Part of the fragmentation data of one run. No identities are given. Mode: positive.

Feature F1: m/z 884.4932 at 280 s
dominant (70-100%) at m/z 738.3596 / 739.3974.
major (30-70%) at m/z 412.0698 / 722.4185 / 866.5281 / 867.4307 / 882.3649.
minor (10-30%) at m/z 394.1132 / 397.2211 / 576.3124 / 724.4525 / 740.3862 / 852.4576 / 865.8660.

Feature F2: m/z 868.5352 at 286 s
dominant (70-100%) at m/z 850.5096.
major (30-70%) at m/z 851.4869.
minor (10-30%) at m/z 722.3948 / 852.4975 / 866.4796.
trace (0-10%) at m/z 378.1663 / 394.1016 / 396.1792 / 412.1302 / 414.1468 / 445.0521 / 704.4160 / 723.3569 / 724.4204.

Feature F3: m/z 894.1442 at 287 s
dominant (70-100%) at m/z 473.9755.
minor (10-30%) at m/z 377.9451 / 443.0359 / 475.0070.
trace (0-10%) at m/z 291.9550 / 309.9693 / 378.9387 / 472.0095 / 528.8342 / 655.0252.

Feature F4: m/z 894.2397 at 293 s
dominant (70-100%) at m/z 473.9668.
major (30-70%) at m/z 443.0451 / 474.9646.
minor (10-30%) at m/z 377.8958 / 425.8701 / 439.9203 / 441.9881 / 444.1641 / 471.9029 / 655.0252 / 751.0533 / 824.7469 / 835.0541 / 892.3177.

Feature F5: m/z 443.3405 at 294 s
dominant (70-100%) at m/z 425.1461 / 426.1155.
major (30-70%) at m/z 204.8339 / 213.8653.
minor (10-30%) at m/z 173.8968 / 287.8346 / 357.8966 / 423.8661 / 424.8953.
trace (0-10%) at m/z 211.8647.

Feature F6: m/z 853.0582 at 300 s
dominant (70-100%) at m/z 706.3924.
major (30-70%) at m/z 707.3948.
minor (10-30%) at m/z 398.1566 / 708.3911.
trace (0-10%) at m/z 399.2240 / 707.5829 / 709.3428.

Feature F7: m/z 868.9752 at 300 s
dominant (70-100%) at m/z 706.3929 / 722.4229.
major (30-70%) at m/z 398.1616 / 707.3886 / 723.3889.
minor (10-30%) at m/z 399.1501.
trace (0-10%) at m/z 272.0846 / 382.1331 / 707.5386 / 708.3573 / 708.5197 / 724.3613 / 724.6713 / 850.3798.

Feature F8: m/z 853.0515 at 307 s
dominant (70-100%) at m/z 706.4515 / 707.4055.
minor (10-30%) at m/z 398.1982 / 399.2027 / 708.4093.
trace (0-10%) at m/z 380.1751 / 706.7297 / 707.6124 / 709.4025.

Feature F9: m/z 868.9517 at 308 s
dominant (70-100%) at m/z 706.4484 / 722.4142.
major (30-70%) at m/z 707.4124 / 723.3868.
minor (10-30%) at m/z 398.1752 / 399.1654 / 708.4328 / 724.3513.
trace (0-10%) at m/z 380.1955 / 560.2108 / 709.4475 / 851.4738 / 866.6558.

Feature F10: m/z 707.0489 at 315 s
dominant (70-100%) at m/z 560.2803.
major (30-70%) at m/z 398.1432 / 561.2706.
minor (10-30%) at m/z 380.1595.
trace (0-10%) at m/z 381.1230 / 399.0725 / 562.2812.

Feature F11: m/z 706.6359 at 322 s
dominant (70-100%) at m/z 560.2770.
major (30-70%) at m/z 561.2284.
minor (10-30%) at m/z 398.1264 / 399.1289.
trace (0-10%) at m/z 380.1801 / 562.3312.

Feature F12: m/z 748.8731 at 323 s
dominant (70-100%) at m/z 588.2954.
major (30-70%) at m/z 398.1413 / 560.2982 / 589.2793 / 602.2527 / 688.3869.
minor (10-30%) at m/z 426.1191 / 427.1189 / 561.2933 / 603.3182 / 689.4273.
trace (0-10%) at m/z 380.1358 / 399.1436 / 590.3186.

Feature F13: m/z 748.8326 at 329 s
dominant (70-100%) at m/z 588.2587.
major (30-70%) at m/z 398.0722 / 560.3043 / 589.2843 / 688.2787 / 688.4794.
minor (10-30%) at m/z 426.1723 / 561.3564 / 588.4468 / 602.2412 / 689.2760 / 713.2043 / 714.2479 / 730.1587.

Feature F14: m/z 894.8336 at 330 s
dominant (70-100%) at m/z 734.4236 / 748.4462.
major (30-70%) at m/z 398.1304 / 706.3729 / 706.5189 / 735.3643 / 749.3533 / 750.3841 / 834.4454 / 835.5163 / 875.3555.
minor (10-30%) at m/z 688.4260 / 707.4393 / 878.2881.

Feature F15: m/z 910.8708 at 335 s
dominant (70-100%) at m/z 425.9806 / 748.4671 / 764.4476 / 765.4299.
major (30-70%) at m/z 426.9696 / 749.4196.
minor (10-30%) at m/z 398.1925 / 399.1845 / 504.9607 / 750.4304 / 766.4487 / 850.4774 / 851.4820.
trace (0-10%) at m/z 834.5512.

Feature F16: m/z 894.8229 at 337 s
dominant (70-100%) at m/z 748.4588 / 749.4429.
major (30-70%) at m/z 750.4408.
trace (0-10%) at m/z 380.0964 / 410.0158 / 410.9980 / 412.0296 / 587.3862 / 672.4203 / 673.3285 / 751.4971 / 834.5637 / 835.5058.

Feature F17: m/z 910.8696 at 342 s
dominant (70-100%) at m/z 764.4576 / 765.4266.
major (30-70%) at m/z 766.4281 / 834.5163 / 835.4933.
minor (10-30%) at m/z 672.4406 / 673.4757.
trace (0-10%) at m/z 380.1290 / 381.1847 / 425.9345 / 586.3685 / 587.3717 / 764.7084 / 836.4518.

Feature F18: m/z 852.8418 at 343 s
dominant (70-100%) at m/z 706.3758.
major (30-70%) at m/z 707.4375.
minor (10-30%) at m/z 398.1657 / 708.3700.
trace (0-10%) at m/z 381.1941 / 399.1539 / 560.2665 / 705.4267 / 834.1241.

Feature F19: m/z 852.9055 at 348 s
dominant (70-100%) at m/z 706.4019.
major (30-70%) at m/z 707.3683.
minor (10-30%) at m/z 398.1543 / 399.1555 / 708.4255.
trace (0-10%) at m/z 380.2706 / 560.2598 / 706.5426 / 790.0233 / 835.1674.

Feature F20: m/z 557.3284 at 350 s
dominant (70-100%) at m/z 443.8045 / 525.8329 / 539.0789.
major (30-70%) at m/z 295.9278 / 338.9592 / 496.8347 / 497.7719 / 508.0219 / 521.2408 / 524.8063.
minor (10-30%) at m/z 434.9904 / 514.1160 / 538.2416 / 539.7095.

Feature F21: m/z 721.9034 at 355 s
dominant (70-100%) at m/z 703.3303.
major (30-70%) at m/z 213.0073 / 251.0275 / 377.0969 / 395.1099 / 575.2567 / 704.2718.
minor (10-30%) at m/z 253.0491 / 279.0817 / 297.0163 / 413.1561 / 415.1697 / 576.2414 / 704.5407.

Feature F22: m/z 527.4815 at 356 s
dominant (70-100%) at m/z 509.2573.
major (30-70%) at m/z 352.9900 / 355.0162 / 456.9258.
minor (10-30%) at m/z 279.0445 / 304.9593 / 306.9279 / 355.9945 / 367.0777 / 368.0031 / 438.9904 / 496.8972 / 510.9281.
trace (0-10%) at m/z 457.9958.

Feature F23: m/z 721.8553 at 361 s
dominant (70-100%) at m/z 703.3160.
minor (10-30%) at m/z 251.0231 / 254.8656 / 297.9593 / 394.9904 / 413.0041 / 473.0220 / 503.0222 / 589.0222 / 610.0256 / 623.0854 / 684.8349 / 704.1735 / 705.1336.

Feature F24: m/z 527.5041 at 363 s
dominant (70-100%) at m/z 355.0391 / 457.1186 / 509.2072.
major (30-70%) at m/z 295.9601 / 473.8655.
minor (10-30%) at m/z 235.9280 / 253.9272 / 268.9901 / 322.1467 / 421.0530 / 442.8085 / 452.9901 / 484.0217.
trace (0-10%) at m/z 425.1764.

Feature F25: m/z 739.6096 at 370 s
dominant (70-100%) at m/z 721.3423.
major (30-70%) at m/z 722.3324.
minor (10-30%) at m/z 253.0200 / 271.0377 / 413.0686 / 579.0875 / 593.2866 / 594.2905.
trace (0-10%) at m/z 395.1090 / 431.0811 / 559.1782 / 575.2602 / 577.2023 / 720.1209.

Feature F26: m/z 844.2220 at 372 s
dominant (70-100%) at m/z 623.0065.
major (30-70%) at m/z 456.9409 / 624.0322.
minor (10-30%) at m/z 605.0153 / 826.2386.
trace (0-10%) at m/z 439.9702 / 443.8506 / 457.9454 / 538.9794 / 575.0063 / 575.9200 / 606.0129 / 796.2214 / 827.3255.

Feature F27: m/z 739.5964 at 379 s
dominant (70-100%) at m/z 721.3323.
major (30-70%) at m/z 413.0289.
minor (10-30%) at m/z 253.1106 / 254.8969 / 271.1271 / 272.0443 / 292.7718 / 363.8975 / 395.1602 / 431.0273 / 576.1511 / 593.1550 / 679.1545 / 722.1227.

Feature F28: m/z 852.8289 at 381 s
dominant (70-100%) at m/z 706.3940 / 707.3685.
major (30-70%) at m/z 398.1258.
minor (10-30%) at m/z 708.4164 / 833.1315.
trace (0-10%) at m/z 399.1385 / 421.9582 / 454.0353 / 560.3887 / 752.3057 / 781.2422 / 791.3730 / 816.2257 / 836.1382.

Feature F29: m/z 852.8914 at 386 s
dominant (70-100%) at m/z 706.3911.
major (30-70%) at m/z 707.4269.
minor (10-30%) at m/z 354.0714 / 398.1945 / 438.0567 / 708.4490 / 752.4800 / 833.3531.
trace (0-10%) at m/z 351.9730 / 380.0948 / 472.0218 / 684.0025 / 816.3066 / 835.2112.

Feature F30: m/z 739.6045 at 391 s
dominant (70-100%) at m/z 721.3461.
major (30-70%) at m/z 722.3477.
minor (10-30%) at m/z 271.0323 / 397.0175 / 413.0804 / 431.1151 / 578.9259 / 593.2305 / 663.2621 / 664.2191.
trace (0-10%) at m/z 254.0040 / 433.0267 / 641.0931 / 723.1298.

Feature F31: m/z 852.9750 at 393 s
dominant (70-100%) at m/z 706.3873.
major (30-70%) at m/z 435.9287 / 707.4225 / 708.4138.
minor (10-30%) at m/z 398.1811 / 399.2419 / 437.9887 / 560.3954 / 834.3126.
trace (0-10%) at m/z 390.0794 / 451.9326 / 644.1824 / 821.1586 / 822.1415.

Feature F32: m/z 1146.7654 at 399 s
dominant (70-100%) at m/z 600.1119.
major (30-70%) at m/z 601.1010.
minor (10-30%) at m/z 351.9559 / 367.9670 / 435.9896 / 598.2825.
trace (0-10%) at m/z 368.9551 / 436.9829 / 532.0800 / 541.0956 / 596.2477 / 599.2142 / 602.1350 / 722.1713.

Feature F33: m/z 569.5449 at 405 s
dominant (70-100%) at m/z 509.1614.
major (30-70%) at m/z 510.1656.
minor (10-30%) at m/z 353.0380.
trace (0-10%) at m/z 511.1852.

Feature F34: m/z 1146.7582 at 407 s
dominant (70-100%) at m/z 600.1022.
major (30-70%) at m/z 601.0991.
minor (10-30%) at m/z 367.9059 / 435.9218 / 598.1122.
trace (0-10%) at m/z 351.9363 / 386.9336 / 413.9112 / 436.8814 / 599.1869 / 662.1444 / 662.9891 / 1086.1470 / 1086.4790.

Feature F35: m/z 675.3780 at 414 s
dominant (70-100%) at m/z 631.2679.
major (30-70%) at m/z 632.1908 / 657.3155.
minor (10-30%) at m/z 585.2768 / 613.1725 / 629.3179 / 632.3716 / 647.3801 / 658.2517.
trace (0-10%) at m/z 272.9923 / 415.0566 / 505.0846 / 604.3467 / 656.2650.

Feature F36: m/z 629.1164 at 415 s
dominant (70-100%) at m/z 571.1331.
major (30-70%) at m/z 385.8690 / 612.1060.
minor (10-30%) at m/z 227.8658 / 312.0844 / 400.0529 / 402.2740 / 497.2090 / 499.0249 / 507.0894 / 585.3392 / 595.9266 / 610.9978 / 611.2333.

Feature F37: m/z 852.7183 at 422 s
dominant (70-100%) at m/z 437.9796 / 706.3914.
major (30-70%) at m/z 398.1996 / 707.3939.
minor (10-30%) at m/z 273.9717 / 436.0013 / 438.9377 / 453.8738 / 806.2253 / 816.4040 / 834.2299 / 835.3848.
trace (0-10%) at m/z 363.0842 / 834.4007.

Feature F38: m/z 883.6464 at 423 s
dominant (70-100%) at m/z 429.0655.
major (30-70%) at m/z 591.2366.
minor (10-30%) at m/z 410.9332 / 424.0086 / 430.1270 / 452.0104 / 454.0601 / 481.1073 / 727.2490 / 820.5559 / 836.1808 / 846.2094 / 853.5251 / 866.0884.

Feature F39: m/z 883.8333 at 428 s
dominant (70-100%) at m/z 429.0635.
minor (10-30%) at m/z 411.0904 / 430.0636 / 591.2337.
trace (0-10%) at m/z 393.0779 / 453.9674 / 469.9362 / 592.1709 / 737.3531 / 789.3434 / 864.4061 / 865.2202 / 865.4839 / 866.3663.

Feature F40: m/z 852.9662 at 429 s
dominant (70-100%) at m/z 437.9522.
minor (10-30%) at m/z 436.9618 / 438.9727 / 706.3422 / 707.4938.
trace (0-10%) at m/z 397.9822 / 398.2269 / 423.9117 / 622.9207 / 708.3939 / 815.1825 / 833.2375 / 833.9992 / 836.2026.

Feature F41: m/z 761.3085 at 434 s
dominant (70-100%) at m/z 330.1781.
minor (10-30%) at m/z 294.2230 / 312.1564 / 331.1709.
trace (0-10%) at m/z 295.1913.

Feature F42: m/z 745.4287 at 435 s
dominant (70-100%) at m/z 330.1572.
minor (10-30%) at m/z 294.1623 / 312.1214 / 331.1477.
trace (0-10%) at m/z 313.1081 / 727.2165 / 728.1519.

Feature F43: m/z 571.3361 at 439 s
dominant (70-100%) at m/z 555.9126.
major (30-70%) at m/z 556.9479.
minor (10-30%) at m/z 510.8774 / 511.8861 / 538.8973.
trace (0-10%) at m/z 512.8910 / 539.9071 / 540.8448 / 557.9423.

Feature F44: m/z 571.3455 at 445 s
dominant (70-100%) at m/z 555.8904.
major (30-70%) at m/z 510.8764.
minor (10-30%) at m/z 511.8895 / 538.8623 / 556.9147.
trace (0-10%) at m/z 492.1466 / 523.7982 / 524.8421 / 539.9607 / 540.9689 / 558.0861.

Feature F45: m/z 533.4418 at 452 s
dominant (70-100%) at m/z 405.0721 / 488.1646.
major (30-70%) at m/z 386.9897 / 516.1567.
minor (10-30%) at m/z 214.0847 / 274.1467 / 362.9606 / 378.9594 / 387.1412 / 471.7729 / 490.2405.
trace (0-10%) at m/z 175.9280 / 495.9582 / 518.1467.

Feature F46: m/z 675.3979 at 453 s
dominant (70-100%) at m/z 656.2987.
major (30-70%) at m/z 657.3016.
minor (10-30%) at m/z 655.3124 / 658.3051.
trace (0-10%) at m/z 232.0713 / 317.1096 / 318.0099 / 319.1082 / 324.0020 / 442.0237 / 444.0285 / 450.9810 / 510.1519 / 574.2386.

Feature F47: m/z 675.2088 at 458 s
dominant (70-100%) at m/z 655.2922 / 656.2874 / 657.2346 / 658.3109.
minor (10-30%) at m/z 232.0034 / 317.1769 / 319.1659 / 357.0731 / 527.1714 / 591.1737 / 592.2416 / 625.0225 / 627.9021 / 640.2364.

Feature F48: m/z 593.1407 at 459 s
dominant (70-100%) at m/z 360.0717 / 574.2012.
major (30-70%) at m/z 231.9645 / 233.0205 / 561.9565 / 573.2496.
minor (10-30%) at m/z 213.9655 / 214.9927 / 332.0246 / 342.0753 / 359.7756 / 445.0878 / 562.9019 / 575.1317.

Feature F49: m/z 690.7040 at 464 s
dominant (70-100%) at m/z 672.3397.
major (30-70%) at m/z 673.3354.
minor (10-30%) at m/z 246.9441 / 375.0970 / 654.2644 / 674.3417.
trace (0-10%) at m/z 301.1262 / 319.0492 / 376.1772 / 426.1460 / 511.1689 / 626.2535 / 655.1827 / 656.2852.

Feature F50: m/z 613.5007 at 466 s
dominant (70-100%) at m/z 485.1105 / 568.2291 / 596.2065.
major (30-70%) at m/z 569.1859.
minor (10-30%) at m/z 407.0577 / 424.0166 / 466.0842 / 467.1635 / 468.0738 / 567.2405 / 595.3536.
trace (0-10%) at m/z 354.0710 / 486.1025 / 597.0997.

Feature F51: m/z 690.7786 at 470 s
dominant (70-100%) at m/z 672.3082.
major (30-70%) at m/z 673.2943.
minor (10-30%) at m/z 246.9575 / 375.1189 / 426.0820 / 517.1525 / 654.3553 / 655.2632.
trace (0-10%) at m/z 269.9564 / 357.0837 / 518.1351 / 529.2474 / 656.2805 / 674.3719.

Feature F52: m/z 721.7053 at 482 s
dominant (70-100%) at m/z 704.3299.
major (30-70%) at m/z 344.9281 / 563.2406 / 583.0616 / 604.1161 / 659.4178 / 673.4285 / 686.2587 / 688.0349 / 703.2589 / 703.9969 / 705.2441.
minor (10-30%) at m/z 685.3969 / 702.0490.

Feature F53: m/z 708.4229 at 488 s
dominant (70-100%) at m/z 520.1097 / 538.0996 / 690.3611.
major (30-70%) at m/z 521.0803.
minor (10-30%) at m/z 247.0175 / 539.0948 / 672.3274 / 673.3253 / 691.3417.
trace (0-10%) at m/z 519.7429 / 648.2554 / 671.3042 / 689.3575 / 692.2146.

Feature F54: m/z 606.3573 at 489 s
dominant (70-100%) at m/z 246.9872 / 588.1531.
major (30-70%) at m/z 233.1181 / 234.0867 / 341.9281 / 445.1540 / 572.1780 / 587.9065 / 589.0494 / 589.4097 / 590.4282.
minor (10-30%) at m/z 467.8709 / 526.1467 / 559.0920.

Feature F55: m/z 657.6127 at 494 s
dominant (70-100%) at m/z 640.3536.
major (30-70%) at m/z 511.2186 / 639.3607.
minor (10-30%) at m/z 230.9775 / 232.0087 / 283.0458 / 357.1434 / 398.1844 / 426.0364 / 443.1578 / 528.2363 / 529.1743 / 622.3224 / 641.1961.

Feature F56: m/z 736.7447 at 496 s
dominant (70-100%) at m/z 718.4146.
major (30-70%) at m/z 522.2342 / 719.4044.
minor (10-30%) at m/z 523.2926 / 607.3625.
trace (0-10%) at m/z 324.9506 / 524.2963 / 608.3871 / 638.3322 / 690.2401 / 703.1941 / 717.3366 / 720.2846.

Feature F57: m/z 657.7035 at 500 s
dominant (70-100%) at m/z 640.2594.
major (30-70%) at m/z 231.9490 / 398.0890 / 426.0993 / 511.1478 / 639.3189 / 641.2825.
minor (10-30%) at m/z 282.9201 / 301.0538 / 380.1295 / 427.0787 / 451.0577 / 622.3189 / 638.1833.

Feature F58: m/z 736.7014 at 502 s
dominant (70-100%) at m/z 673.3027 / 718.4287 / 719.3140.
major (30-70%) at m/z 522.3773 / 674.2966 / 720.3682.
minor (10-30%) at m/z 297.9593 / 367.0125 / 468.1469 / 523.2852 / 543.0546 / 587.0533 / 686.1200 / 691.3503.

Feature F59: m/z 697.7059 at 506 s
dominant (70-100%) at m/z 652.2722 / 679.3289 / 680.3173.
major (30-70%) at m/z 551.3142 / 569.1987 / 653.3870.
minor (10-30%) at m/z 552.2424 / 569.3768 / 570.2008 / 634.2288 / 662.2263 / 663.3316 / 678.2892 / 681.2866.

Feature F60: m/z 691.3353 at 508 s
dominant (70-100%) at m/z 673.3141.
major (30-70%) at m/z 674.3390.
minor (10-30%) at m/z 374.1216 / 450.9994 / 655.3845 / 656.4083 / 672.4113.
trace (0-10%) at m/z 375.0789 / 483.9395 / 505.0948 / 563.8973 / 657.2957 / 671.2920 / 675.2104.

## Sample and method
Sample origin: Fungi
Acquired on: amaZon X
Preparation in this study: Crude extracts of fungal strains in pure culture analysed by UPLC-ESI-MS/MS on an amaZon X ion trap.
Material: crude extract of pure fungal culture
Method: UPLC-ESI-MS/MS, amaZon X
Setting: root endosphere isolate
Dataset: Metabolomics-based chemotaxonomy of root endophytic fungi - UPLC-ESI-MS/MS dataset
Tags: Endophytes, Fungi
Accession: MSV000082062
